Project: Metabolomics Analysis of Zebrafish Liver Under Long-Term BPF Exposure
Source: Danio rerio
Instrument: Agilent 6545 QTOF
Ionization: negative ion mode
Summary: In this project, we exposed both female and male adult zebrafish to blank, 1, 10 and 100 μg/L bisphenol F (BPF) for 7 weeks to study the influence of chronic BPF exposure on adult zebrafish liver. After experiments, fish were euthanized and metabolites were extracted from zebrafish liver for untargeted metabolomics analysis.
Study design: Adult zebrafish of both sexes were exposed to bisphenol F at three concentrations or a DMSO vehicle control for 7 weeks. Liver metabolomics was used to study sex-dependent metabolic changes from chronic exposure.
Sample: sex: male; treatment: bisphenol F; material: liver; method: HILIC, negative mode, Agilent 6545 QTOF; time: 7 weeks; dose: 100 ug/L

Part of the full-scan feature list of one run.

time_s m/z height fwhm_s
191 127.0 5.1e2 25
191 136.0 4.4e2 10
193 145.0 1.1e3 25
193 157.1 5.6e2 30
193 73.0 4.8e2 34
194 177.0 1.2e3 25
197 101.1 4.6e2 85
199 115.1 5.9e2 52
200 143.1 5.0e2 9
203 89.0 1.3e3 10
207 143.1 5.3e2 9
209 326.0 1.6e3 30
212 152.0 3.8e4 33
214 403.9 3.9e2 28
218 136.0 4.0e2 37
225 87.0 4.5e2 16
228 157.1 4.0e2 27
229 143.1 4.1e2 22
230 227.0 8.4e2 17
231 344.0 7.8e2 22
231 229.0 3.9e2 10
232 173.0 7.2e2 17
233 164.1 1.2e3 15
234 129.0 1.1e3 17
235 99.0 6.5e2 21
236 254.0 4.2e2 11
237 317.0 4.4e2 8
240 353.2 7.5e2 9
240 707.3 6.7e2 8
240 283.3 6.6e2 65
242 116.1 3.3e3 10
243 178.1 8.8e3 9
243 169.1 1.4e3 17
243 162.1 1.2e3 11
246 384.2 4.8e2 8
247 267.1 3.4e3 10
247 135.0 2.1e3 10
249 130.1 3.5e3 10
249 202.1 4.8e2 8
250 158.1 7.3e2 9
251 264.1 4.8e2 7
252 160.1 7.1e2 11
252 144.1 4.5e2 8
255 256.1 4.2e2 23
255 136.0 3.7e2 7
256 320.1 1.0e3 14
256 537.7 5.2e2 8
257 562.1 4.1e2 4
260 80.0 9.8e2 22
260 300.0 4.1e2 14
262 179.0 4.8e3 13
263 179.5 8.9e2 11
264 299.0 2.3e3 19
265 308.1 3.8e2 4
266 343.1 2.7e3 7
266 91.0 2.2e3 27
266 376.9 5.0e2 14
266 277.0 4.0e2 6
267 151.0 6.5e2 11
268 125.0 4.5e4 21
268 128.0 8.3e3 5
268 317.0 6.7e2 22
269 144.0 7.7e2 6
269 306.1 7.5e2 5
269 315.0 6.0e2 5
270 196.1 1.5e3 7
270 138.0 1.1e3 6
270 218.0 5.2e2 5
271 189.0 4.0e3 7
271 179.1 2.5e3 7
271 146.0 1.5e3 7
272 187.0 2.6e3 8
273 150.0 6.0e2 7
274 91.0 4.4e3 92
274 148.0 8.7e2 8
276 80.9 6.4e3 8
276 78.9 5.3e3 8
276 252.9 2.9e3 7
276 254.9 2.7e3 8
276 270.9 1.1e3 8
276 140.9 7.1e2 8
277 272.9 1.0e3 8
277 142.9 7.5e2 7
277 332.9 5.7e2 7
277 330.9 5.4e2 7
278 203.1 4.9e2 7
278 143.1 3.7e2 27
279 171.0 9.0e2 14
280 211.0 3.3e3 5
280 171.0 7.3e2 6
280 92.0 3.7e2 14
281 173.0 2.6e3 7
281 153.0 9.8e2 6
281 155.0 5.4e2 5
281 311.2 4.0e2 37
282 194.9 1.4e3 74
283 105.0 6.7e2 7
284 171.1 1.6e3 8
285 115.1 4.4e2 34
286 173.1 9.8e2 9
286 286.9 8.9e2 12
287 227.0 2.2e3 12
287 113.0 3.8e2 11
288 208.9 6.3e3 12
288 99.0 3.0e3 8
288 175.1 7.7e2 7
288 229.0 7.7e2 12
288 123.9 7.6e2 12
288 330.9 5.2e2 7
288 288.9 3.8e2 9
289 97.0 8.5e3 8
289 210.9 2.9e3 11
289 134.9 9.7e2 8
289 246.1 8.7e2 9
289 134.9 4.6e2 8
289 133.0 4.5e2 5
289 312.9 4.1e2 7
290 131.0 5.9e2 8
290 132.9 5.5e2 8
290 99.0 3.9e2 31
291 346.9 7.0e2 11
291 149.0 6.4e2 10
291 348.9 5.5e2 11
291 180.0 5.0e2 9
291 133.0 4.7e2 21
292 212.0 7.6e2 9
292 125.9 4.7e2 13
293 163.0 3.9e2 6
296 135.0 4.0e3 8
296 116.1 1.8e3 7
296 115.1 4.5e2 8
297 129.0 7.2e2 65
297 143.1 4.7e2 15
297 169.1 4.3e2 32
298 173.0 7.4e3 27
299 114.1 4.2e3 7
299 140.1 3.9e2 25
300 282.1 9.3e2 9
301 312.0 8.8e2 9
302 138.0 5.0e3 9
303 310.1 1.3e3 8
303 132.0 7.5e2 13
303 157.1 4.2e2 37
304 131.0 4.3e2 5
305 179.1 2.4e3 9
305 184.1 5.1e2 80
305 88.0 4.9e2 7
306 89.0 8.1e2 15
306 361.0 5.1e2 9
307 215.0 5.2e2 36
310 95.0 1.0e4 110
310 154.9 6.7e2 29
311 173.0 4.1e3 23
311 337.9 1.6e3 217
311 165.0 1.2e3 10
312 232.9 6.0e2 19
313 280.1 1.5e3 8
313 339.9 6.1e2 106
313 136.0 4.8e2 8
316 135.0 2.3e4 9
316 309.0 1.2e3 10
316 239.0 7.6e2 8
316 335.0 6.7e2 7
316 145.0 4.6e2 15
318 317.0 4.3e2 6
318 157.1 3.9e2 48
320 180.1 9.7e2 8
321 167.0 4.5e3 7
321 335.1 6.0e2 5
321 185.0 3.7e2 12
323 174.0 9.9e2 14
323 140.1 3.8e2 43
326 395.1 9.8e2 11
327 99.0 1.7e3 10
327 415.1 1.1e3 7
327 171.0 1.0e3 10
327 377.0 8.0e2 12
327 168.1 7.2e2 9
327 407.1 5.2e2 5
328 203.1 1.0e5 10
328 154.0 7.6e2 11
328 385.0 5.0e2 9
329 403.0 1.6e3 10
329 307.0 4.3e2 6
330 127.1 5.6e2 7
331 157.1 3.8e2 15
332 102.1 8.6e2 9
334 383.1 5.3e2 6
335 191.0 1.1e3 41
337 245.0 1.8e4 7
337 113.0 1.9e3 5
338 104.0 2.1e3 45
338 85.0 4.1e2 8
338 425.1 4.1e2 6
339 367.1 2.6e3 9
339 217.0 1.1e3 20
339 366.1 6.4e2 9
339 225.1 6.1e2 19
339 131.0 5.7e2 24
339 463.1 4.3e2 8
